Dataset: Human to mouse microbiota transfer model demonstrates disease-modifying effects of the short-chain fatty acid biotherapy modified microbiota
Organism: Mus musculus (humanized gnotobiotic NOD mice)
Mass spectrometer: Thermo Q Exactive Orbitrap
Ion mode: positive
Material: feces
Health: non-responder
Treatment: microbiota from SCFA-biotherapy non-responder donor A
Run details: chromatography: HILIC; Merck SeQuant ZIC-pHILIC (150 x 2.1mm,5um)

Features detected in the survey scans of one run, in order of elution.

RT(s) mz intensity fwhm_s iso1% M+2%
166 141.1138 1.3e6 106 - -
173 121.0650 9.1e5 39 7 -
183 884.5447 2.8e6 15 62 28
184 740.5169 1.2e6 17 - -
185 568.4950 1.7e6 21 - -
186 594.5115 1.5e6 24 - -
186 554.4794 1.4e6 21 35 -
187 716.5227 9.1e5 24 - -
189 577.4825 1.5e6 25 - -
189 613.5246 9.0e5 22 60 23
190 730.5415 1.1e6 18 - -
190 575.4678 9.9e5 25 44 -
192 663.4538 2.8e6 15 38 -
192 610.1848 2.0e6 14 55 44
192 595.4927 1.6e6 20 - -
192 610.5065 1.3e6 32 - -
192 591.4404 1.2e6 13 - -
192 586.5072 9.0e5 20 - -
193 536.1668 4.5e6 15 51 37
193 612.5216 2.0e6 23 - -
193 592.4952 1.6e6 23 - -
193 572.3976 1.4e6 41 - -
193 568.4277 1.4e6 19 55 -
193 624.4632 1.0e6 17 - -
193 704.5254 9.9e5 15 65 -
193 668.5472 8.9e5 23 56 -
194 569.4774 4.5e6 26 43 15
194 473.4000 1.5e6 22 - -
194 739.5012 1.1e6 39 - -
194 658.5410 1.1e6 26 - -
194 551.4262 9.7e5 14 - -
195 608.4674 4.3e6 19 59 -
195 636.5572 2.8e6 16 40 -
195 436.3226 1.4e6 13 33 -
195 810.6013 9.9e5 24 68 -
195 791.5765 8.8e5 11 - -
196 806.5697 2.9e6 24 60 -
196 792.5918 2.3e6 14 - -
196 635.5455 2.1e6 18 - -
196 786.5991 2.0e6 16 42 -
196 808.5835 1.7e6 16 - -
196 796.5949 1.3e6 16 62 -
196 433.2862 1.2e6 22 - -
196 632.5274 1.1e6 14 53 -
196 596.5320 8.9e5 25 - -
196 784.5851 3.3e6 24 - -
196 450.3954 2.0e6 15 36 -
196 399.3630 1.5e6 30 - -
196 554.3514 1.4e6 26 - -
196 878.5702 1.2e6 10 72 -
196 425.3779 1.2e6 30 43 -
196 593.2778 9.8e5 20 - -
196 764.5578 9.0e5 17 - -
197 464.4114 3.2e6 24 30 -
197 780.5518 2.1e6 20 54 -
197 487.3063 1.4e6 20 - -
197 346.2756 1.2e6 20 - -
197 419.3524 9.1e5 34 - -
197 756.5572 8.9e5 25 - -
198 760.5837 3.0e6 20 56 -
198 528.3315 1.9e6 21 - -
198 460.4157 1.3e6 17 - -
198 578.2851 1.0e6 36 - -
198 386.3504 1.0e6 46 - -
198 476.4103 9.9e5 51 - -
199 165.0910 3.9e6 41 - -
199 446.3721 3.4e6 32 - -
199 497.3238 2.0e6 24 - -
199 481.4098 1.4e6 15 - -
199 435.3477 1.4e6 24 - -
199 664.4961 1.2e6 25 49 -
199 513.3176 1.1e6 22 - -
199 311.2380 1.1e6 26 - -
199 793.5955 1.1e6 14 62 -
199 397.3475 1.0e6 25 - -
199 602.5004 9.1e5 21 - -
200 415.3579 3.2e6 18 - -
200 339.2896 2.6e6 36 - -
200 151.0761 2.4e6 28 - -
200 460.3465 2.1e6 25 - -
200 526.2485 2.1e6 24 34 -
200 790.5731 1.0e6 19 - -
200 809.5861 8.6e5 22 - -
201 385.3474 3.2e6 32 - -
201 423.3280 2.6e6 55 - -
201 452.3735 2.3e6 57 - -
201 455.3163 1.2e6 30 - -
201 403.2340 1.0e6 16 - -
201 444.3546 1.0e6 49 - -
202 480.4060 3.7e6 39 - -
202 577.2812 2.2e6 31 - -
202 414.3222 1.0e6 14 - -
203 401.3422 3.2e6 71 32 -
203 461.3638 3.1e6 34 - -
203 536.2742 2.9e6 31 - -
203 733.5757 2.7e6 20 - -
203 379.2848 2.5e6 33 - -
203 417.3368 1.9e6 40 - -
203 412.3659 1.6e6 30 - -
203 409.3312 1.1e6 16 - -
